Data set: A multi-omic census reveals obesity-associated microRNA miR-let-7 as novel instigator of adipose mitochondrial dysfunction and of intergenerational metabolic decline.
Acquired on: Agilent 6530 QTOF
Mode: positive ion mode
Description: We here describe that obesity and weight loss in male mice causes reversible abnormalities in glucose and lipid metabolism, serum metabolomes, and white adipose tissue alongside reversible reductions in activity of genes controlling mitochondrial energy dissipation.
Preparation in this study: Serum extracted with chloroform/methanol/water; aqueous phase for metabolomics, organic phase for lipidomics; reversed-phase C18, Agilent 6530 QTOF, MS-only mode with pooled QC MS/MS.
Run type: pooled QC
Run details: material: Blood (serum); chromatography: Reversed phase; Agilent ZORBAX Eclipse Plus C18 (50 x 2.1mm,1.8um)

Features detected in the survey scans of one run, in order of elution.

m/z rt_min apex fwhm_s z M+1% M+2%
103.040 3.79 1.6e3 4 - - -
293.055 3.79 1.4e3 2 - - -
376.165 3.79 8.0e2 3 - - -
130.044 3.79 8.0e2 3 - - -
184.985 3.79 7.5e2 6 - - -
401.094 3.80 4.0e3 2 - - -
417.061 3.80 2.4e3 2 - - -
124.030 3.80 1.5e3 2 - - -
176.129 3.80 8.8e2 2 - - -
451.133 3.80 3.5e3 1 - - -
601.298 3.80 2.6e3 3 - - -
269.040 3.80 2.2e3 2 - - -
198.111 3.80 1.1e3 2 - - -
139.966 3.80 9.2e2 4 - - -
539.255 3.81 1.6e3 2 2 77 -
394.168 3.81 1.1e3 1 - - -
229.154 3.81 1.1e3 1 - - -
408.122 3.81 9.7e2 2 - - -
240.109 3.81 7.5e2 2 - - -
532.261 3.82 3.0e3 2 2 33 -
924.008 3.82 1.3e3 4 - - -
347.186 3.82 1.3e3 3 - - -
340.196 3.82 3.6e3 2 - - -
547.234 3.82 3.5e3 2 2 53 -
355.174 3.82 2.2e3 1 3 47 -
359.835 3.82 1.9e3 2 - - -
542.259 3.82 1.2e3 2 2 51 -
548.233 3.82 1.2e3 2 - - -
378.206 3.82 7.9e2 2 - - -
121.140 3.83 3.6e3 12 - - -
356.228 3.83 3.2e3 2 - - -
272.172 3.83 1.3e3 3 - - -
429.147 3.83 1.2e3 2 - - -
223.992 3.83 8.9e2 2 - - -
365.831 3.83 7.0e2 2 - - -
377.123 3.83 4.3e3 2 - - -
399.101 3.83 1.8e3 1 - - -
333.117 3.83 1.3e3 2 - - -
219.120 3.83 1.2e3 2 - - -
355.097 3.83 1.1e3 2 - - -
